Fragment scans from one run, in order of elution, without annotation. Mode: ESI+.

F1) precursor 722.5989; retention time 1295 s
mass_to_charge <- c(184.0744, 185.0780, 186.0788)
RelativeIntensity <- c(100, 27, 11)

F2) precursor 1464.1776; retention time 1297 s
mass_to_charge <- c(719.5455, 720.6036, 734.6047, 744.5461, 758.5969, 903.6974, 927.6473, 1405.1475)
RelativeIntensity <- c(5, 100, 10, 72, 13, 5, 8, 5)

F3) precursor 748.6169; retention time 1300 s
mass_to_charge <- c(184.0454, 185.0519, 186.1602, 386.3429, 483.4198, 607.5714, 625.6302, 705.5034)
RelativeIntensity <- c(100, 27, 9, 4, 3, 6, 3, 49)

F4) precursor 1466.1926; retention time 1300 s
mass_to_charge <- c(720.5424, 721.5535, 722.6148, 734.5320, 735.6471, 744.6624, 745.7767, 746.6050, 760.5875, 903.7471, 928.8068, 929.6628, 1407.0726)
RelativeIntensity <- c(100, 11, 5, 15, 2, 7, 17, 99, 17, 7, 2, 8, 8)

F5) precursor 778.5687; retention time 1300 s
mass_to_charge <- c(91.0547, 93.0705, 95.0861, 105.0706, 107.0861, 131.0862, 133.1022, 164.0094, 184.0745, 185.0784, 186.0793, 283.2656, 294.3163, 295.3202, 296.3237, 385.2753, 386.2788, 387.2819, 389.3073, 390.2773, 392.2921, 393.2984, 394.3010, 615.5439, 637.5242, 735.5032, 760.5686, 778.5651)
RelativeIntensity <- c(5, 9, 5, 4, 4, 4, 4, 7, 16, 6, 8, 9, 10, 9, 5, 49, 100, 62, 54, 10, 11, 14, 8, 7, 15, 8, 5, 9)

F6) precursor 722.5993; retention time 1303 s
mass_to_charge <- c(184.0744, 185.0780, 186.0788)
RelativeIntensity <- c(100, 27, 11)

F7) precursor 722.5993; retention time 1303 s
mass_to_charge <- c(184.0214, 185.0200, 186.0383, 705.5427)
RelativeIntensity <- c(100, 32, 15, 2)

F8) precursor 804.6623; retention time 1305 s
mass_to_charge <- c(114.1379, 120.9664, 144.9530, 146.9825, 150.8508, 164.0096, 172.8023, 179.1901, 184.0743, 185.0779, 186.0780, 246.9903, 256.0058, 318.3867, 385.2753, 386.2785, 390.1624, 400.2983, 415.3240, 449.4326, 580.4019, 604.8682, 641.5568, 657.9801, 663.5358, 745.5229, 754.2986)
RelativeIntensity <- c(5, 15, 4, 11, 4, 23, 4, 5, 100, 16, 11, 5, 4, 4, 8, 7, 5, 5, 10, 7, 7, 5, 18, 6, 46, 10, 5)

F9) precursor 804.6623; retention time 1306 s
mass_to_charge <- c(184.0286, 185.1345, 186.1250, 385.3305, 387.3109, 390.3276, 392.7526, 415.5057, 418.4160, 419.3474, 420.4399, 464.5193, 523.4805, 605.6327, 619.6265, 661.6809, 663.6395, 664.6201, 744.9005, 745.6277, 746.7015, 759.6834, 761.5609, 762.6167, 774.2365, 775.4930, 785.5939, 786.6535)
RelativeIntensity <- c(15, 3, 5, 5, 7, 28, 4, 17, 35, 15, 13, 8, 6, 21, 64, 5, 100, 6, 8, 58, 78, 3, 77, 10, 4, 11, 3, 10)

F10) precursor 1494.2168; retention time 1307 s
mass_to_charge <- c(746.6530, 747.6486, 748.6217, 760.6494, 761.6605, 762.7214, 929.8341, 930.7339, 931.7203, 1435.1228)
RelativeIntensity <- c(64, 100, 55, 8, 16, 7, 5, 8, 5, 6)

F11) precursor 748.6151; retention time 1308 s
mass_to_charge <- c(184.0541, 184.0743, 185.0779, 186.0787)
RelativeIntensity <- c(2, 100, 25, 10)

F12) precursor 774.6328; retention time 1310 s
mass_to_charge <- c(184.0534, 185.0501, 186.0574, 731.5248)
RelativeIntensity <- c(100, 19, 4, 14)

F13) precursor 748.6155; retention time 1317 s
mass_to_charge <- c(184.0743, 185.0779, 186.0786)
RelativeIntensity <- c(100, 23, 10)

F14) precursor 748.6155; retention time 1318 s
mass_to_charge <- c(184.0124, 185.0566, 186.0290, 705.5192, 748.6059)
RelativeIntensity <- c(100, 29, 11, 2, 11)

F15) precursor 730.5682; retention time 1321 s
mass_to_charge <- c(339.2900, 340.3011, 341.2961, 390.2928, 391.2866, 392.2726, 712.5655, 730.5721)
RelativeIntensity <- c(17, 27, 15, 60, 100, 58, 31, 3)

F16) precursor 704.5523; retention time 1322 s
mass_to_charge <- c(95.0864, 97.1020, 109.1024, 121.1022, 125.0005, 136.1208, 184.0744, 266.2888, 267.2891, 268.2919, 292.2939, 302.8086, 308.2987, 311.2590, 312.2628, 313.2676, 339.2913, 340.2944, 341.2973, 364.2651, 365.2681, 366.2688, 455.0562, 481.4121, 537.8378, 563.5505, 585.5413, 652.5642)
RelativeIntensity <- c(5, 5, 5, 4, 3, 3, 17, 7, 15, 4, 3, 3, 5, 15, 22, 10, 61, 100, 72, 9, 9, 12, 3, 3, 3, 8, 3, 3)

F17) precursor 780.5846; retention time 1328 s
mass_to_charge <- c(294.2245, 387.2633, 388.2847, 389.2787, 392.2886, 393.2816, 394.2796, 639.6408, 721.4979, 737.5614, 761.5411, 762.5615, 780.5831)
RelativeIntensity <- c(2, 26, 53, 35, 71, 100, 48, 19, 51, 13, 6, 37, 4)

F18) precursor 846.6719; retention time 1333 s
mass_to_charge <- c(184.0651, 661.6806, 705.6835, 788.6522)
RelativeIntensity <- c(12, 78, 15, 100)

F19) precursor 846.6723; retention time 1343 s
mass_to_charge <- c(661.6671, 662.6276, 704.8207, 705.6273, 764.5129, 785.8022, 786.6204, 787.6181, 788.6683, 802.7003, 803.7192)
RelativeIntensity <- c(100, 3, 8, 64, 3, 5, 13, 14, 53, 5, 3)

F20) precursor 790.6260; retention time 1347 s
mass_to_charge <- c(167.9805, 184.0742, 185.0778, 186.0786, 441.2399, 506.2638)
RelativeIntensity <- c(2, 100, 19, 5, 2, 2)

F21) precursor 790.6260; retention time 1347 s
mass_to_charge <- c(184.0143, 185.0034, 186.0127, 441.2314, 443.2967, 484.1964, 505.6784, 506.2949, 508.3043, 746.5577, 747.5074)
RelativeIntensity <- c(100, 23, 6, 7, 2, 4, 2, 18, 5, 4, 9)

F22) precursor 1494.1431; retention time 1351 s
mass_to_charge <- c(444.2838, 605.7915, 606.5818, 607.6562, 718.6410, 734.6680, 745.0466, 747.8757, 748.6890, 760.4430, 774.5902, 792.5192, 1438.3887, 1451.1204)
RelativeIntensity <- c(9, 96, 43, 6, 14, 57, 4, 100, 20, 19, 19, 23, 25, 27)

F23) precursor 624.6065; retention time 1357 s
mass_to_charge <- c(269.1241, 283.2899, 295.2202, 297.2495, 301.2548, 310.3690, 326.2458, 340.4078, 360.2896, 367.3387, 369.3339, 401.4270, 450.0000, 480.5496, 506.7215, 519.6824, 537.6914, 548.5906, 551.6749, 563.3936, 565.4557, 566.6025, 568.5839, 588.6937, 605.7379, 606.7154, 607.3903, 615.5258)
RelativeIntensity <- c(24, 100, 9, 69, 5, 3, 4, 24, 3, 5, 3, 3, 7, 3, 3, 3, 5, 33, 4, 9, 4, 30, 3, 6, 9, 12, 7, 5)

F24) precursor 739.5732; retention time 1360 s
mass_to_charge <- c(164.0271, 264.2792, 265.3134, 400.2935, 483.4563, 558.5961, 559.6212, 560.6630, 561.6205, 576.5897, 577.5624, 695.5586, 696.5358)
RelativeIntensity <- c(5, 66, 16, 12, 5, 67, 40, 12, 9, 20, 20, 100, 73)

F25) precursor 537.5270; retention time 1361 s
mass_to_charge <- c(99.0628, 113.1514, 123.0273, 127.1162, 137.1522, 141.1151, 151.1021, 153.1747, 155.1006, 165.1949, 169.0903, 183.2159, 223.9088, 225.2190, 239.1884, 257.3106, 263.2914, 281.2459, 297.2866, 299.3738, 309.3491, 519.2490, 519.9933, 537.5349)
RelativeIntensity <- c(11, 13, 6, 11, 7, 16, 2, 2, 22, 3, 14, 9, 3, 30, 17, 5, 24, 100, 22, 13, 2, 5, 4, 2)

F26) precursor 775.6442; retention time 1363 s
mass_to_charge <- c(184.0273, 185.0595, 339.2604, 386.2733, 414.3669, 511.1998, 519.3947, 536.5897, 629.6631, 632.6368, 633.6400, 634.6164, 635.3878, 650.6665, 651.6990, 653.7827, 677.6450, 715.5349, 716.6039, 717.5765, 731.6613, 732.5427, 733.6218, 745.5889, 756.6418, 757.7850)
RelativeIntensity <- c(48, 8, 2, 3, 10, 3, 2, 3, 6, 14, 27, 100, 6, 28, 46, 3, 19, 2, 6, 20, 3, 6, 22, 3, 4, 5)

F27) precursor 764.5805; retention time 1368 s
mass_to_charge <- c(164.0226, 262.2496, 263.2158, 264.2822, 386.2658, 400.3627, 481.2889, 499.2695, 572.6239, 573.6176, 583.1905, 584.5961, 585.6169, 586.6465, 587.6416, 601.5813, 602.6393, 603.6437, 619.6946, 623.5873, 624.5754, 639.7064, 640.6359, 641.5954, 642.6024, 721.5373, 722.5461, 746.7093)
RelativeIntensity <- c(3, 68, 13, 5, 8, 3, 3, 4, 4, 2, 2, 81, 49, 13, 8, 3, 28, 16, 3, 6, 4, 2, 9, 46, 4, 100, 61, 3)

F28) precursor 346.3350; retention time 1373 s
mass_to_charge <- c(81.0523, 82.0490, 83.1076, 84.0878, 95.1242, 107.1475, 109.1508, 111.1481, 113.1430, 114.0755, 116.1496, 121.0831, 123.1088, 127.1305, 129.1723, 135.0907, 139.1621, 143.1635, 149.1481, 165.1970, 170.1900, 177.2088, 181.2128, 254.3095, 271.3258)
RelativeIntensity <- c(16, 7, 12, 8, 18, 12, 7, 14, 6, 6, 5, 43, 11, 5, 5, 44, 5, 4, 20, 4, 4, 7, 3, 100, 23)

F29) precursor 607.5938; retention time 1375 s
mass_to_charge <- c(95.0859, 100.0204, 109.1017, 121.1023, 123.1048, 135.1175, 339.2918, 386.4722, 421.4144, 439.2057, 491.2060, 495.2688, 500.9328, 519.5338, 537.3146, 551.3318, 578.8953, 604.2703)
RelativeIntensity <- c(7, 3, 3, 3, 2, 2, 2, 3, 2, 16, 3, 100, 4, 2, 5, 63, 2, 2)

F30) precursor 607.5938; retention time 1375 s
mass_to_charge <- c(265.3059, 299.2637, 300.2965, 301.3291, 339.3336, 346.3499, 347.4160, 348.3577, 495.3513, 515.5164, 537.3464, 550.5170, 551.3375, 551.9604, 570.7344, 571.6249, 572.6077, 588.6818, 589.7166, 590.6688)
RelativeIntensity <- c(2, 14, 23, 14, 2, 13, 19, 13, 13, 2, 2, 10, 100, 5, 4, 4, 59, 3, 17, 38)

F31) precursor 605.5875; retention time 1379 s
mass_to_charge <- c(167.1631, 265.2143, 265.9470, 275.2803, 283.3066, 299.2431, 300.2046, 321.3210, 340.3993, 341.4205, 346.3334, 349.3882, 433.7041, 485.9433, 570.5096, 574.3132, 575.7156, 586.3228, 587.6183, 588.5269)
RelativeIntensity <- c(2, 52, 3, 2, 2, 67, 5, 3, 4, 11, 62, 5, 2, 4, 100, 2, 13, 5, 62, 65)

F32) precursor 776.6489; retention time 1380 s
mass_to_charge <- c(184.0450, 185.0364, 186.0356, 414.2930, 465.3569, 483.2915, 635.6104, 653.5814, 733.5031, 734.1522)
RelativeIntensity <- c(100, 22, 5, 7, 2, 5, 13, 4, 86, 2)

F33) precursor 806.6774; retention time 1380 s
mass_to_charge <- c(294.3329, 392.3460, 415.3794, 420.4067, 421.3985, 665.6102, 788.6825)
RelativeIntensity <- c(4, 100, 59, 3, 4, 7, 16)

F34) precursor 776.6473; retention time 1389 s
mass_to_charge <- c(184.0458, 185.0717, 186.1062)
RelativeIntensity <- c(100, 22, 5)

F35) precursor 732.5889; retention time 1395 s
mass_to_charge <- c(339.2980, 340.3098, 341.3340, 364.2585, 365.2456, 366.3185, 392.3107, 393.3135, 394.3167, 591.5455, 714.5895)
RelativeIntensity <- c(4, 6, 4, 3, 5, 2, 14, 23, 13, 100, 8)

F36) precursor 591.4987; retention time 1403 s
mass_to_charge <- c(155.0946, 279.1892, 307.2393, 308.3544, 313.2930, 335.2652, 341.3751, 363.3543, 563.6805, 572.9713, 573.6118, 574.4529, 591.5029)
RelativeIntensity <- c(1, 9, 2, 1, 21, 43, 1, 1, 1, 1, 5, 6, 100)

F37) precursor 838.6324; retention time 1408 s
mass_to_charge <- c(146.9826, 184.0743, 467.2556, 633.5847, 653.6070, 654.6102, 655.5642, 778.6031, 779.5587, 838.6335)
RelativeIntensity <- c(100, 2, 4, 42, 7, 24, 65, 11, 24, 10)

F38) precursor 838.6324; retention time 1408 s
mass_to_charge <- c(654.9674, 655.6547, 777.7535, 778.8714, 779.8765)
RelativeIntensity <- c(2, 16, 6, 41, 100)

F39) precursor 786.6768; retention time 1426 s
mass_to_charge <- c(184.0562, 395.4738, 604.8856, 605.7697, 606.7629, 624.5457, 645.6370, 663.7744, 726.6802, 727.6287, 728.6140, 767.5478, 768.7254)
RelativeIntensity <- c(30, 3, 3, 6, 15, 6, 11, 2, 2, 4, 2, 6, 100)

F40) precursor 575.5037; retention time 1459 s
mass_to_charge <- c(121.1449, 135.1653, 137.1832, 163.1987, 219.2218, 227.1575, 237.2520, 254.1780, 263.3070, 265.3265, 279.2060, 293.3196, 295.3441, 305.2202, 309.3206, 313.3376, 319.2464, 321.3859, 323.2060, 339.3623, 447.3098, 465.4545, 493.2455, 501.5445, 519.5269, 556.8857, 557.5544, 558.4868)
RelativeIntensity <- c(17, 17, 9, 6, 26, 6, 100, 8, 9, 69, 8, 21, 11, 10, 26, 17, 9, 19, 24, 12, 7, 6, 11, 22, 7, 23, 73, 12)

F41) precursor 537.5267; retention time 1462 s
mass_to_charge <- c(99.0960, 113.1025, 125.1643, 127.1005, 137.1821, 141.1418, 153.1431, 155.1507, 165.1924, 169.1376, 225.1592, 239.3004, 257.2905, 281.2695, 297.2710, 297.8889, 309.2694)
RelativeIntensity <- c(19, 17, 4, 19, 12, 27, 2, 40, 3, 29, 52, 28, 16, 100, 58, 2, 2)

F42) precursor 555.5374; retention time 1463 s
mass_to_charge <- c(221.2016, 235.2774, 239.0889, 264.2928, 312.6883, 315.2855, 337.3333, 341.3460, 392.0005, 401.3667, 473.5371, 488.1679, 497.4762, 519.4669, 525.5170, 537.6341, 539.5092)
RelativeIntensity <- c(4, 5, 2, 4, 16, 4, 6, 4, 2, 3, 3, 8, 8, 2, 6, 100, 2)

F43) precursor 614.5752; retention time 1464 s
mass_to_charge <- c(111.8965, 117.9498, 174.0585, 179.9550, 184.0745, 189.2304, 237.7371, 243.8692, 249.7266, 264.2701, 323.9982, 341.3063, 427.2791, 471.9930, 558.4572, 579.5311)
RelativeIntensity <- c(27, 30, 28, 29, 100, 26, 32, 28, 27, 75, 46, 51, 28, 28, 33, 32)

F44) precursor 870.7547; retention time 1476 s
mass_to_charge <- c(184.0169, 632.6221, 650.6453, 794.1178, 794.7503, 811.5900, 812.6268)
RelativeIntensity <- c(12, 21, 9, 16, 100, 9, 35)

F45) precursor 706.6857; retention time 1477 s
mass_to_charge <- c(287.1462, 294.9021, 327.1028, 340.6791, 404.3768, 408.2798, 426.3502, 450.5345, 454.3435, 565.5962, 574.6121, 579.5507, 580.5266, 606.1853, 630.6771, 646.3281, 648.5443, 649.7135, 652.8654, 670.8154, 675.7839, 688.5788, 689.5398)
RelativeIntensity <- c(7, 2, 21, 7, 15, 5, 5, 6, 13, 24, 6, 32, 72, 6, 100, 22, 68, 2, 4, 17, 24, 64, 28)

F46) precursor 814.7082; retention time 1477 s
mass_to_charge <- c(143.9285, 184.0742, 196.0542, 252.2675, 264.2698, 265.2735, 266.2768, 279.7255, 364.7871, 420.9438, 435.9651, 471.0446, 506.9106, 563.3935)
RelativeIntensity <- c(3, 100, 4, 3, 26, 19, 8, 3, 4, 3, 4, 3, 4, 3)

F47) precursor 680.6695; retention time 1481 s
mass_to_charge <- c(291.2333, 310.2635, 319.3225, 335.2759, 338.3676, 355.3048, 379.4423, 395.3153, 409.3356, 415.4845, 446.6801, 449.2299, 548.2974, 593.5854, 602.6714, 603.9772, 604.7950, 619.5386, 620.6055, 622.6886, 623.5750, 637.6131, 644.6774, 658.6360, 661.8290, 662.7498, 663.4794, 666.4758)
RelativeIntensity <- c(10, 9, 10, 20, 10, 9, 13, 15, 9, 7, 8, 9, 16, 27, 10, 14, 97, 13, 22, 80, 25, 12, 8, 9, 15, 83, 100, 17)

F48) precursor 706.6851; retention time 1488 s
mass_to_charge <- c(125.0013, 126.9104, 181.8553, 184.0744, 266.2886, 280.2663, 317.0350, 356.3567, 434.7875, 465.4915, 480.6602, 554.0951, 580.3679, 591.7614, 649.9404)
RelativeIntensity <- c(4, 4, 5, 100, 5, 5, 6, 9, 5, 5, 5, 5, 14, 6, 5)

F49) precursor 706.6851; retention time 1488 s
mass_to_charge <- c(184.0751, 219.1429, 284.3148, 357.4212, 381.2875, 404.1185, 422.4560, 440.4033, 453.3853, 456.3266, 468.5526, 506.3166, 565.6119, 579.0134, 579.6843, 580.4362, 588.6378, 591.7151, 608.8353, 630.7134, 646.5659, 647.9743, 648.6647, 652.7025, 670.8235, 675.8203, 688.6656, 689.5518)
RelativeIntensity <- c(42, 3, 3, 10, 3, 5, 4, 4, 4, 3, 12, 5, 9, 5, 13, 66, 3, 5, 4, 10, 7, 3, 10, 5, 11, 23, 100, 10)

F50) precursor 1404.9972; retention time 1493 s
mass_to_charge <- c(411.3651, 548.7029, 743.7783, 815.7896, 822.4651, 843.3110, 852.2992, 857.4529, 858.5348, 870.4443, 1038.9783, 1129.1525, 1133.8188, 1149.7015, 1232.1595, 1261.0574, 1307.4646, 1344.5570, 1375.9412, 1388.7363)
RelativeIntensity <- c(45, 31, 59, 36, 26, 23, 30, 42, 44, 75, 27, 21, 62, 11, 15, 19, 58, 100, 30, 15)

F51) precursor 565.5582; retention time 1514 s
mass_to_charge <- c(113.1303, 123.0665, 127.0752, 137.1416, 139.0527, 141.1014, 155.0948, 165.1440, 169.1154, 179.1753, 183.1561, 193.2386, 197.1179, 211.1868, 221.2560, 225.2601, 239.2020, 253.2046, 257.2581, 267.3292, 282.2806, 291.3033, 297.3018, 307.9963, 309.2806, 310.3504, 325.3423, 547.6389)
RelativeIntensity <- c(21, 9, 23, 6, 2, 23, 29, 4, 34, 3, 32, 2, 19, 10, 7, 3, 27, 41, 15, 2, 3, 50, 58, 5, 100, 3, 6, 3)

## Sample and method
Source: Homo sapiens
Instrument: LTQ Orbitrap Velos
Preparation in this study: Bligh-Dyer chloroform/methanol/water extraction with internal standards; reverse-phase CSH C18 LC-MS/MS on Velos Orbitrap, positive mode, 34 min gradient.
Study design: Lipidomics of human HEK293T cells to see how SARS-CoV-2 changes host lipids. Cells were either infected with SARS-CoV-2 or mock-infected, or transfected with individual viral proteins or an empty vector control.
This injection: material: cells; treatment: viral protein ORF3a plasmid; strain: HEK293T; time: 48 h
Project: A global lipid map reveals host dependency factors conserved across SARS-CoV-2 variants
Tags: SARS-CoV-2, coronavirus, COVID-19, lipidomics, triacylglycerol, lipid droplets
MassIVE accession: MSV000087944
